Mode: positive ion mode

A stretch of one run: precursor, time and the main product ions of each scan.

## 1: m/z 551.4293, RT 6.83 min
(89.060, 7)
(97.066, 7)
(113.069, 43)
(127.144, 8)
(130.096, 53)
(133.085, 19)
(156.116, 7)
(177.113, 13)
(178.122, 6)
(179.000, 7)
(193.132, 6)
(196.131, 6)
(221.140, 8)
(255.237, 12)
(267.170, 7)
(294.681, 7)
(297.276, 7)
(311.252, 6)
(316.226, 6)
(327.205, 7)
(339.294, 8)
(368.334, 6)
(371.222, 10)
(371.247, 8)
(385.268, 6)
(393.343, 23)
(396.359, 35)
(397.359, 20)
(410.278, 8)
(538.405, 6)
(548.359, 43)
(548.414, 7)
(548.860, 21)
(549.357, 20)
(549.393, 21)
(551.425, 100)

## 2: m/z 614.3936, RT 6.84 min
(85.102, 3)
(89.060, 3)
(95.088, 4)
(133.087, 12)
(141.089, 4)
(166.096, 3)
(177.102, 4)
(196.135, 3)
(199.124, 5)
(210.123, 3)
(221.136, 3)
(243.170, 3)
(251.125, 4)
(259.208, 3)
(271.172, 3)
(285.285, 4)
(330.742, 3)
(333.188, 3)
(337.227, 3)
(355.281, 3)
(395.367, 4)
(396.778, 3)
(559.400, 3)
(581.226, 3)
(581.351, 3)
(603.412, 6)
(611.341, 3)
(611.391, 7)
(611.435, 6)
(611.913, 12)
(612.377, 3)
(612.427, 9)
(612.460, 8)
(614.393, 100)

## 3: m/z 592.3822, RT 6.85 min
(89.059, 6)
(111.115, 2)
(133.086, 6)
(166.094, 6)
(173.136, 2)
(177.113, 4)
(188.105, 9)
(199.123, 5)
(253.202, 3)
(276.149, 4)
(279.225, 4)
(283.269, 3)
(308.222, 3)
(311.270, 4)
(333.715, 2)
(377.214, 2)
(391.297, 2)
(411.361, 7)
(421.231, 3)
(436.421, 2)
(483.774, 3)
(538.370, 2)
(567.858, 2)
(580.861, 2)
(581.386, 15)
(581.888, 3)
(584.902, 2)
(589.258, 2)
(589.428, 63)
(589.497, 3)
(589.749, 2)
(589.886, 10)
(590.429, 28)
(590.486, 3)
(592.378, 100)

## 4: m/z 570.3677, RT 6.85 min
(85.099, 3)
(89.060, 7)
(113.067, 2)
(117.092, 2)
(131.067, 2)
(133.087, 9)
(155.096, 2)
(177.111, 5)
(199.122, 2)
(238.259, 1)
(281.307, 2)
(283.276, 2)
(298.679, 2)
(307.255, 2)
(327.306, 2)
(368.341, 2)
(374.779, 1)
(385.309, 2)
(399.221, 2)
(418.346, 3)
(462.266, 2)
(472.319, 2)
(545.864, 2)
(549.328, 2)
(551.466, 2)
(553.421, 2)
(559.371, 5)
(559.884, 3)
(560.349, 2)
(560.387, 3)
(567.355, 5)
(567.895, 3)
(568.389, 6)
(568.451, 2)
(570.366, 100)

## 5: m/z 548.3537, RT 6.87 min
(89.060, 5)
(97.101, 1)
(102.067, 1)
(124.082, 1)
(130.101, 2)
(133.085, 10)
(177.111, 6)
(188.101, 1)
(199.127, 4)
(200.126, 1)
(210.111, 2)
(221.139, 1)
(232.122, 2)
(241.252, 1)
(276.163, 1)
(286.167, 1)
(289.164, 2)
(293.709, 1)
(310.187, 1)
(323.298, 1)
(330.240, 1)
(393.345, 3)
(394.342, 1)
(396.348, 1)
(401.252, 1)
(417.302, 1)
(439.757, 2)
(537.870, 3)
(545.400, 27)
(545.873, 3)
(546.401, 16)
(548.353, 100)

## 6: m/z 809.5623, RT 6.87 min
(83.088, 1)
(114.101, 1)
(121.106, 1)
(184.074, 1)
(224.019, 1)
(248.180, 1)
(309.133, 1)
(335.242, 1)
(341.335, 1)
(355.284, 3)
(356.281, 1)
(389.250, 1)
(391.292, 1)
(392.141, 1)
(409.330, 1)
(417.306, 1)
(437.351, 1)
(439.333, 1)
(499.387, 1)
(551.337, 1)
(553.312, 1)
(596.528, 1)
(726.252, 1)
(738.434, 1)
(760.477, 1)
(789.475, 2)
(805.497, 1)
(805.546, 1)
(805.614, 1)
(806.467, 1)
(806.522, 2)
(806.564, 2)
(806.610, 2)
(807.477, 1)
(807.548, 1)
(809.557, 100)

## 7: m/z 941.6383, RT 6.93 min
(133.087, 1)
(465.335, 1)
(920.658, 1)
(937.682, 4)
(938.694, 2)
(939.706, 1)
(941.640, 100)

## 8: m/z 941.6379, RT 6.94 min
(89.061, 1)
(133.089, 1)
(137.096, 1)
(465.305, 1)
(465.364, 1)
(615.422, 1)
(937.639, 1)
(937.689, 2)
(938.696, 1)
(938.742, 1)
(939.524, 1)
(939.604, 1)
(941.638, 100)

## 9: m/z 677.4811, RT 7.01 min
(674.531, 1)
(677.482, 100)

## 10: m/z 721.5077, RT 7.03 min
(718.556, 1)
(721.507, 100)

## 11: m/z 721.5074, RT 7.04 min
(718.558, 1)
(721.507, 100)

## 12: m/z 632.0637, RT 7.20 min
(85.097, 2)
(89.059, 11)
(117.092, 5)
(133.087, 11)
(159.112, 3)
(166.088, 3)
(177.111, 8)
(188.105, 6)
(199.124, 4)
(210.116, 10)
(221.139, 4)
(232.127, 5)
(265.152, 2)
(276.168, 3)
(298.168, 6)
(325.272, 4)
(326.278, 4)
(344.249, 3)
(366.270, 5)
(588.373, 2)
(624.725, 4)
(625.400, 4)
(628.413, 12)
(628.500, 4)
(628.906, 7)
(629.424, 6)
(630.046, 6)
(630.400, 19)
(630.467, 4)
(632.057, 100)

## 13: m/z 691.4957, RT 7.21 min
(86.098, 1)
(95.088, 1)
(101.095, 1)
(133.084, 2)
(134.091, 1)
(144.078, 1)
(155.096, 1)
(160.121, 1)
(166.092, 2)
(177.118, 1)
(184.074, 1)
(194.111, 1)
(197.156, 1)
(197.226, 1)
(298.197, 1)
(325.270, 2)
(326.936, 1)
(339.892, 2)
(342.296, 1)
(347.315, 4)
(369.298, 3)
(390.333, 1)
(391.300, 2)
(397.372, 1)
(415.230, 1)
(416.227, 1)
(507.311, 2)
(512.428, 1)
(665.157, 1)
(677.474, 1)
(688.465, 2)
(688.526, 2)
(689.453, 6)
(689.515, 2)
(689.923, 1)
(691.499, 100)

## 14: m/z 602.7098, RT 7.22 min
(85.103, 2)
(89.059, 16)
(97.098, 2)
(124.081, 4)
(133.088, 7)
(144.074, 4)
(166.090, 4)
(168.106, 2)
(177.112, 8)
(188.105, 5)
(210.116, 3)
(233.069, 2)
(235.793, 2)
(254.145, 3)
(255.151, 2)
(344.245, 2)
(369.241, 3)
(481.256, 3)
(595.382, 5)
(595.713, 7)
(599.415, 4)
(600.419, 6)
(600.697, 5)
(601.048, 15)
(602.706, 100)

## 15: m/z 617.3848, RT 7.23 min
(89.061, 5)
(102.064, 3)
(133.087, 5)
(144.079, 5)
(166.091, 6)
(177.111, 5)
(188.104, 5)
(210.118, 4)
(221.139, 3)
(245.938, 3)
(246.920, 2)
(247.929, 3)
(248.915, 2)
(254.152, 2)
(267.945, 2)
(282.280, 2)
(298.177, 2)
(322.240, 2)
(333.187, 3)
(366.761, 3)
(415.978, 2)
(475.991, 3)
(477.996, 2)
(540.002, 3)
(558.049, 2)
(610.056, 5)
(610.386, 5)
(614.401, 2)
(615.380, 4)
(615.426, 9)
(615.731, 12)
(617.384, 100)

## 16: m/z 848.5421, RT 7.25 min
(89.060, 3)
(133.085, 2)
(158.094, 1)
(166.090, 1)
(177.111, 3)
(210.118, 1)
(219.118, 1)
(221.137, 1)
(283.265, 8)
(284.274, 1)
(333.189, 1)
(344.257, 1)
(399.268, 1)
(424.338, 1)
(424.363, 1)
(446.335, 1)
(485.345, 1)
(546.419, 1)
(661.411, 1)
(815.522, 1)
(816.035, 1)
(838.058, 1)
(843.045, 1)
(844.579, 1)
(845.532, 2)
(846.061, 14)
(846.445, 1)
(846.565, 14)
(846.677, 1)
(848.540, 100)

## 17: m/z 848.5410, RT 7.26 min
(89.061, 2)
(102.067, 1)
(117.087, 1)
(133.086, 2)
(144.076, 1)
(158.087, 1)
(166.089, 1)
(177.113, 1)
(221.139, 2)
(265.164, 1)
(269.288, 1)
(283.264, 9)
(284.261, 1)
(285.273, 1)
(353.223, 1)
(377.217, 1)
(391.286, 1)
(419.223, 1)
(424.353, 3)
(425.353, 1)
(446.341, 1)
(546.415, 1)
(747.428, 1)
(815.532, 1)
(816.030, 1)
(816.499, 1)
(816.533, 1)
(837.542, 1)
(838.053, 1)
(844.581, 1)
(845.532, 1)
(845.611, 1)
(846.062, 19)
(846.561, 22)
(848.540, 100)

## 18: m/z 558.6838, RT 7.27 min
(89.059, 10)
(102.068, 3)
(124.084, 3)
(133.085, 13)
(144.079, 4)
(155.099, 4)
(166.091, 5)
(177.112, 12)
(188.103, 11)
(210.116, 4)
(221.140, 4)
(232.130, 3)
(254.140, 3)
(265.147, 3)
(339.889, 3)
(375.196, 3)
(377.211, 4)
(529.371, 3)
(551.683, 4)
(556.386, 3)
(556.673, 7)
(557.014, 11)
(558.680, 100)

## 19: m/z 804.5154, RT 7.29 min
(83.084, 1)
(89.061, 3)
(133.087, 4)
(144.079, 1)
(175.097, 1)
(177.114, 3)
(184.073, 1)
(221.136, 1)
(265.166, 1)
(283.263, 6)
(284.268, 2)
(309.191, 1)
(313.316, 1)
(377.209, 1)
(388.287, 1)
(397.344, 1)
(507.282, 1)
(551.309, 1)
(771.494, 1)
(785.267, 1)
(790.449, 1)
(793.523, 1)
(794.031, 1)
(794.525, 1)
(801.512, 1)
(801.583, 1)
(802.037, 15)
(802.466, 1)
(802.536, 17)
(804.513, 100)

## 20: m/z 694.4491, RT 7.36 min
(85.101, 1)
(87.043, 1)
(89.060, 4)
(117.092, 1)
(131.071, 1)
(133.085, 5)
(144.077, 1)
(155.100, 1)
(177.112, 4)
(188.105, 1)
(199.127, 2)
(221.141, 1)
(225.260, 1)
(243.151, 2)
(265.163, 1)
(269.283, 1)
(283.265, 2)
(284.268, 1)
(313.310, 1)
(344.251, 1)
(357.336, 1)
(571.327, 1)
(582.360, 1)
(661.441, 1)
(683.459, 3)
(683.959, 2)
(684.463, 1)
(691.443, 2)
(691.498, 4)
(691.968, 18)
(692.471, 14)
(694.448, 100)

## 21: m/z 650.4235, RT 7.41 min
(87.045, 1)
(89.060, 6)
(99.118, 1)
(124.081, 1)
(127.149, 1)
(133.086, 3)
(144.078, 1)
(155.101, 1)
(177.112, 5)
(199.125, 2)
(210.116, 1)
(221.138, 2)
(232.129, 1)
(243.152, 2)
(254.144, 1)
(265.165, 1)
(283.260, 1)
(313.310, 1)
(322.243, 1)
(333.190, 1)
(357.340, 1)
(377.218, 1)
(527.309, 1)
(617.420, 1)
(639.427, 2)
(639.931, 2)
(647.413, 2)
(647.467, 3)
(647.944, 11)
(648.447, 10)
(650.421, 100)

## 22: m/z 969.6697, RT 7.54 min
(133.088, 1)
(965.715, 2)
(966.716, 1)
(967.643, 1)
(967.689, 1)
(969.668, 100)

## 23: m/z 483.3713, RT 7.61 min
(84.090, 2)
(85.104, 6)
(89.058, 2)
(95.086, 4)
(97.100, 6)
(98.102, 2)
(109.097, 2)
(115.109, 2)
(125.077, 2)
(125.097, 14)
(126.099, 2)
(133.084, 6)
(161.130, 5)
(165.116, 2)
(171.101, 3)
(179.073, 2)
(182.115, 2)
(189.113, 9)
(217.138, 2)
(221.228, 2)
(226.259, 2)
(227.099, 4)
(239.238, 5)
(240.243, 3)
(321.323, 2)
(389.227, 2)
(410.208, 2)
(421.345, 3)
(429.300, 3)
(448.364, 2)
(463.199, 2)
(480.349, 3)
(480.418, 4)
(481.351, 100)
(481.821, 10)
(483.368, 93)

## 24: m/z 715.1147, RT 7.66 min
(89.058, 7)
(133.087, 3)
(144.077, 2)
(173.129, 2)
(177.114, 5)
(210.115, 3)
(257.815, 2)
(327.202, 3)
(336.250, 4)
(411.273, 2)
(539.381, 2)
(589.391, 3)
(679.543, 2)
(705.392, 2)
(707.787, 3)
(711.458, 3)
(711.540, 4)
(711.801, 3)
(712.505, 3)
(712.961, 2)
(713.131, 24)
(713.463, 37)
(715.115, 100)

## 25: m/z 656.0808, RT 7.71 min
(89.059, 8)
(117.093, 3)
(124.080, 3)
(133.085, 8)
(134.093, 2)
(146.093, 3)
(166.089, 3)
(177.112, 4)
(185.114, 2)
(188.105, 6)
(210.118, 7)
(221.141, 3)
(232.129, 4)
(254.143, 2)
(276.163, 3)
(380.285, 3)
(407.941, 2)
(421.248, 4)
(639.507, 5)
(648.747, 4)
(649.092, 2)
(653.406, 4)
(653.442, 4)
(653.480, 4)
(654.426, 16)
(656.079, 100)

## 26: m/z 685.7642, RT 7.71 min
(85.103, 2)
(117.090, 3)
(133.086, 6)
(144.079, 3)
(166.089, 4)
(177.112, 7)
(188.104, 3)
(221.141, 3)
(232.131, 3)
(254.145, 5)
(265.165, 3)
(289.158, 2)
(313.308, 3)
(419.229, 2)
(437.278, 2)
(670.738, 2)
(678.107, 4)
(682.800, 2)
(683.529, 3)
(683.777, 20)
(684.111, 22)
(685.761, 100)

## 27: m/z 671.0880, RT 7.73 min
(89.060, 5)
(117.093, 2)
(133.085, 7)
(144.079, 4)
(166.092, 2)
(177.114, 2)
(188.103, 3)
(210.121, 4)
(232.133, 2)
(254.141, 2)
(265.160, 2)
(279.820, 1)
(377.213, 2)
(397.221, 2)
(415.225, 1)
(579.668, 2)
(656.417, 3)
(663.431, 3)
(664.101, 4)
(667.450, 2)
(669.095, 11)
(669.437, 15)
(671.086, 100)

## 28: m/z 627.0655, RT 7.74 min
(87.046, 2)
(89.060, 5)
(117.090, 3)
(133.087, 8)
(144.075, 5)
(155.101, 1)
(166.089, 2)
(177.112, 7)
(178.118, 2)
(188.104, 5)
(221.136, 4)
(232.129, 4)
(243.139, 2)
(254.143, 4)
(265.140, 2)
(309.174, 2)
(322.195, 1)
(333.190, 2)
(619.390, 3)
(619.732, 3)
(624.041, 4)
(625.076, 10)
(625.413, 12)
(625.497, 2)
(627.061, 100)

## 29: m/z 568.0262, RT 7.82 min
(85.103, 3)
(89.060, 11)
(99.115, 2)
(102.069, 2)
(117.090, 3)
(124.081, 2)
(133.085, 9)
(144.075, 5)
(146.095, 3)
(155.099, 4)
(166.090, 5)
(177.113, 8)
(188.101, 5)
(210.117, 4)
(221.140, 5)
(232.130, 4)
(254.143, 3)
(336.257, 2)
(358.271, 2)
(377.212, 3)
(421.240, 2)
(559.039, 2)
(560.695, 3)
(566.024, 2)
(566.385, 2)
(568.025, 100)

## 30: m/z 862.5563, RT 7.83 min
(89.060, 4)
(133.087, 3)
(144.078, 1)
(166.092, 1)
(177.125, 1)
(188.104, 1)
(210.113, 1)
(221.136, 1)
(309.188, 1)
(311.299, 1)
(312.299, 1)
(818.528, 1)
(819.029, 1)
(829.550, 2)
(830.063, 1)
(830.551, 2)
(831.060, 1)
(851.565, 1)
(852.071, 1)
(858.625, 1)
(859.546, 1)
(860.075, 12)
(860.350, 1)
(860.577, 15)
(860.998, 1)
(862.556, 100)

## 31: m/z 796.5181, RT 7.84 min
(87.044, 1)
(89.060, 3)
(117.090, 1)
(124.080, 1)
(133.085, 3)
(155.100, 1)
(177.112, 3)
(199.127, 1)
(221.138, 1)
(243.153, 1)
(265.165, 1)
(333.190, 1)
(341.341, 1)
(763.503, 1)
(785.519, 1)
(786.022, 1)
(792.553, 17)
(793.557, 9)
(794.035, 12)
(794.540, 15)
(796.515, 100)

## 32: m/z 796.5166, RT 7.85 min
(89.059, 2)
(117.090, 1)
(133.085, 3)
(144.078, 1)
(155.099, 1)
(177.112, 2)
(199.125, 1)
(221.139, 1)
(243.153, 1)
(265.163, 1)
(341.341, 1)
(385.369, 1)
(763.517, 1)
(764.014, 1)
(785.523, 1)
(786.027, 1)
(786.530, 1)
(792.553, 20)
(793.554, 10)
(794.039, 17)
(794.541, 18)
(796.515, 100)

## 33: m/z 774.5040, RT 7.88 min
(89.060, 2)
(117.088, 1)
(133.085, 3)
(177.113, 2)
(199.125, 1)
(221.141, 1)
(243.151, 1)
(254.145, 1)
(265.165, 1)
(311.296, 1)
(312.299, 1)
(341.338, 1)
(377.216, 1)
(385.368, 1)
(741.491, 1)
(741.996, 1)
(763.512, 1)
(764.011, 1)
(764.510, 1)
(772.025, 12)
(772.527, 10)
(774.502, 100)

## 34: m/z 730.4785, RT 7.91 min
(89.060, 4)
(117.093, 1)
(124.080, 1)
(133.087, 3)
(166.090, 1)
(177.113, 2)
(199.125, 1)
(221.138, 2)
(243.153, 1)
(265.166, 1)
(287.177, 1)
(311.295, 1)
(312.298, 1)
(341.344, 1)
(377.216, 1)
(421.239, 1)
(697.474, 1)
(697.973, 1)
(698.482, 1)
(719.485, 1)
(719.986, 1)
(727.998, 10)
(728.500, 10)
(730.477, 100)

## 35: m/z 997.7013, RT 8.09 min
(993.747, 2)
(994.752, 1)
(997.701, 100)

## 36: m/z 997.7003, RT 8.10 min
(993.745, 2)
(994.746, 1)
(997.700, 100)

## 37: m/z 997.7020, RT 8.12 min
(993.672, 1)
(993.754, 1)
(994.751, 1)
(995.702, 1)
(997.702, 100)

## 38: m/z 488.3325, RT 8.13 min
(85.102, 1)
(89.060, 3)
(99.116, 1)
(124.079, 1)
(133.085, 3)
(146.093, 1)
(155.102, 1)
(166.092, 1)
(168.105, 1)
(177.112, 4)
(188.102, 1)
(210.115, 1)
(221.138, 2)
(232.131, 1)
(265.166, 1)
(351.197, 2)
(477.346, 1)
(485.323, 1)
(488.332, 100)

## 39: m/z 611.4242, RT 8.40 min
(81.072, 3)
(143.094, 4)
(158.116, 3)
(173.152, 4)
(175.151, 3)
(177.093, 3)
(189.172, 4)
(207.177, 3)
(227.198, 5)
(267.215, 3)
(291.316, 3)
(359.275, 5)
(368.325, 5)
(406.169, 3)
(428.307, 3)
(473.324, 4)
(481.241, 3)
(485.349, 3)
(511.401, 3)
(590.863, 4)
(594.480, 5)
(608.422, 6)
(608.474, 5)
(608.594, 5)
(608.693, 4)
(608.934, 4)
(608.961, 3)
(609.379, 11)
(609.429, 11)
(609.456, 12)
(611.426, 100)

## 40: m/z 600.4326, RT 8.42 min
(81.031, 37)
(115.112, 90)
(117.087, 28)
(173.154, 100)
(185.142, 34)
(214.156, 71)
(243.178, 30)
(257.130, 24)
(280.269, 52)
(281.264, 27)
(282.282, 80)
(298.282, 24)
(318.174, 24)
(320.171, 22)
(324.305, 22)
(325.327, 25)
(343.330, 37)
(345.211, 30)
(371.246, 29)
(409.346, 25)
(423.367, 34)
(424.370, 28)
(429.284, 66)
(563.915, 24)
(579.551, 29)
(581.462, 23)
(596.911, 25)
(597.355, 24)
(597.392, 28)
(597.450, 74)
(597.552, 37)
(597.906, 39)
(598.392, 100)
(598.458, 26)
(598.565, 40)
(598.899, 87)
